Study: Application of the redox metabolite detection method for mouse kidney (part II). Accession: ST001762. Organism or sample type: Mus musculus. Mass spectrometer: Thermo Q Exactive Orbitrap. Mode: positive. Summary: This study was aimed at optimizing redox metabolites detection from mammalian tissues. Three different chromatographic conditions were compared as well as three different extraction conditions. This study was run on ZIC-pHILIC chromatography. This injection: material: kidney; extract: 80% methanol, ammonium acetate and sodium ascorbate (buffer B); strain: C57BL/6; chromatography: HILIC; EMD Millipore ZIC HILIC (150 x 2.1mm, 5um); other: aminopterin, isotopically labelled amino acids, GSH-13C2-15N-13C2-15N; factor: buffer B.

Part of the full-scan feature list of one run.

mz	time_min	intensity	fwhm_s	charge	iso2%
263.136	10.50	6.7e4	9	-	-
304.186	10.50	6.4e4	11	-	-
565.084	10.53	3.2e5	11	-	-
372.045	10.53	3.1e5	11	-	-
276.084	10.53	2.4e5	11	-	-
248.053	10.53	1.7e5	15	-	-
262.151	10.53	1.6e5	13	-	-
213.016	10.53	1.6e5	17	-	-
176.164	10.53	1.5e5	26	-	-
143.023	10.53	1.1e5	11	-	-
142.031	10.53	1.1e5	11	-	-
569.056	10.53	1.1e5	13	-	-
792.590	10.53	9.0e4	26	-	-
214.180	10.53	7.8e4	41	-	-
220.081	10.53	7.1e4	9	-	-
516.946	10.53	7.0e4	9	-	-
806.568	10.53	6.4e4	15	-	-
286.176	10.57	7.0e5	15	1	-
446.047	10.57	4.5e5	15	-	-
545.987	10.57	2.5e5	13	-	-
422.979	10.57	2.3e5	15	-	-
120.966	10.57	2.1e5	17	-	-
502.945	10.57	1.9e5	13	-	-
465.078	10.57	1.6e5	13	-	-
177.958	10.57	1.5e5	19	-	-
270.064	10.57	1.2e5	26	-	-
504.171	10.57	1.1e5	13	-	-
195.968	10.57	1.1e5	17	-	-
687.006	10.57	1.1e5	9	-	-
532.187	10.57	1.1e5	13	-	-
179.982	10.57	1.0e5	15	-	-
567.969	10.57	9.6e4	11	-	-
275.934	10.57	8.4e4	13	-	-
325.144	10.57	8.1e4	22	-	-
468.029	10.57	7.3e4	13	-	-
376.146	10.57	6.6e4	11	-	-
246.108	10.61	7.9e5	24	1	-
261.155	10.61	6.3e5	22	1	-
271.105	10.61	6.0e5	17	-	-
176.961	10.61	4.9e5	17	-	-
384.150	10.61	4.3e5	17	1	-
232.140	10.61	3.0e5	22	-	-
284.121	10.61	2.3e5	22	-	-
246.061	10.61	2.1e5	13	-	-
299.970	10.61	2.1e5	17	-	-
473.904	10.61	1.4e5	19	-	-
347.229	10.61	1.4e5	13	-	-
136.931	10.61	1.3e5	19	-	-
459.902	10.61	1.3e5	9	-	-
200.032	10.61	1.1e5	15	-	-
159.149	10.61	1.0e5	35	-	-
155.107	10.61	9.7e4	58	-	-
234.144	10.61	9.5e4	13	-	-
392.052	10.61	9.5e4	15	-	-
245.124	10.61	8.8e4	17	-	-
207.159	10.61	8.4e4	37	-	-
492.201	10.61	7.4e4	15	-	-
422.224	10.61	7.1e4	13	-	-
116.071	10.61	7.1e4	13	-	-
203.007	10.61	6.5e4	11	-	-
118.086	10.64	5.8e5	13	-	-
402.056	10.64	4.8e5	13	-	-
434.142	10.64	4.6e5	13	1	-
263.123	10.64	4.1e5	26	-	-
325.160	10.64	3.5e5	26	-	-
212.032	10.64	3.0e5	13	-	-
455.094	10.64	2.8e5	13	-	-
306.095	10.64	2.7e5	13	-	-
305.109	10.64	2.3e5	15	-	-
209.059	10.64	2.2e5	15	-	-
303.118	10.64	2.0e5	32	-	-
170.021	10.64	1.8e5	13	-	-
379.936	10.64	1.5e5	15	-	-
256.928	10.64	1.4e5	17	-	-
145.049	10.64	1.2e5	17	-	-
245.113	10.64	1.1e5	13	-	-
524.927	10.64	1.1e5	13	-	-
185.990	10.64	1.0e5	22	-	-
476.093	10.64	8.9e4	9	-	-
538.163	10.64	8.6e4	9	-	-
374.129	10.64	8.6e4	11	-	-
218.984	10.64	8.4e4	17	-	-
240.142	10.64	7.6e4	15	-	-
172.169	10.64	7.5e4	9	-	-
185.056	10.64	7.3e4	9	-	-
335.073	10.68	7.4e5	15	-	-
109.028	10.68	3.9e5	13	-	-
336.056	10.68	2.8e5	13	-	-
278.063	10.68	1.7e5	13	-	-
283.967	10.68	1.7e5	19	-	-
207.005	10.68	1.2e5	13	-	-
401.918	10.68	1.2e5	19	-	-
424.038	10.68	1.0e5	13	-	-
398.043	10.68	9.2e4	11	-	-
332.561	10.68	8.5e4	15	-	-
298.097	10.68	7.7e4	19	-	-
151.112	10.68	7.4e4	22	-	-
336.894	10.68	6.8e4	9	-	-
283.019	10.72	3.7e5	17	-	-
263.052	10.72	2.9e5	15	-	-
